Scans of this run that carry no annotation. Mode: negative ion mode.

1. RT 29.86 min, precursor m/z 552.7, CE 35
#mz	Relative
460.8	26
484.9	100
506.9	30
508.4	33
516.5	51
534.1	39
535.0	46
543.5	48
545.5	56
552.9	63

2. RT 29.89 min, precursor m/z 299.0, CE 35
#mz	Relative
206.8	2
253.1	100
254.9	2
280.9	5
283.0	1

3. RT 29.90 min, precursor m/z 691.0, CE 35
#mz	Relative
587.5	23
606.0	25
623.2	99
626.4	86
630.8	82
644.9	40
655.0	100
658.6	29
672.2	33
673.0	30

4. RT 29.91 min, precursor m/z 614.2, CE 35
#mz	Relative
480.0	25
512.6	40
556.8	26
568.0	26
569.0	57
570.8	27
585.0	42
595.5	19
598.7	88
606.3	100

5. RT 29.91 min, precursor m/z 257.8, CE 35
#mz	Relative
211.0	48
212.0	7
213.0	11
214.2	10
219.9	32
221.9	100
239.1	13
240.0	16
240.9	5
241.8	5

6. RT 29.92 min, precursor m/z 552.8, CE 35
#mz	Relative
348.0	17
406.6	23
422.9	31
507.2	21
520.6	62
526.7	31
534.7	63
535.9	20
544.1	100
553.0	21

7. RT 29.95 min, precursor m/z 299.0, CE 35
#mz	Relative
206.9	1
237.1	1
253.0	100
255.1	2
263.1	2
270.4	1
271.2	1
281.0	4

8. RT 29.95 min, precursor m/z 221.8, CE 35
#mz	Relative
87.7	3
135.2	3
150.3	7
176.0	8
177.1	9
178.0	24
185.6	17
203.7	100
206.0	6
221.7	3

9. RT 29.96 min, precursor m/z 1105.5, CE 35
#mz	Relative
644.2	80
752.4	100
1086.1	95

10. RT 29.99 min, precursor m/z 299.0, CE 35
#mz	Relative
207.1	1
231.0	1
253.0	100
255.0	2
281.0	1

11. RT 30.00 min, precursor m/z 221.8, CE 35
#mz	Relative
84.0	3
148.1	4
153.1	3
176.1	10
177.8	19
203.8	100
204.8	2
206.0	3
212.7	9
222.0	30

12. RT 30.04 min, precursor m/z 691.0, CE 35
#mz	Relative
371.2	25
600.9	14
617.1	20
644.7	28
646.7	100
647.4	14
658.9	29
659.9	36
663.0	27
673.6	24

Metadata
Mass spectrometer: LTQ-FT (Thermo Fisher Scientific)
This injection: a blank or control run
Project: LC-MS analysis of parsley
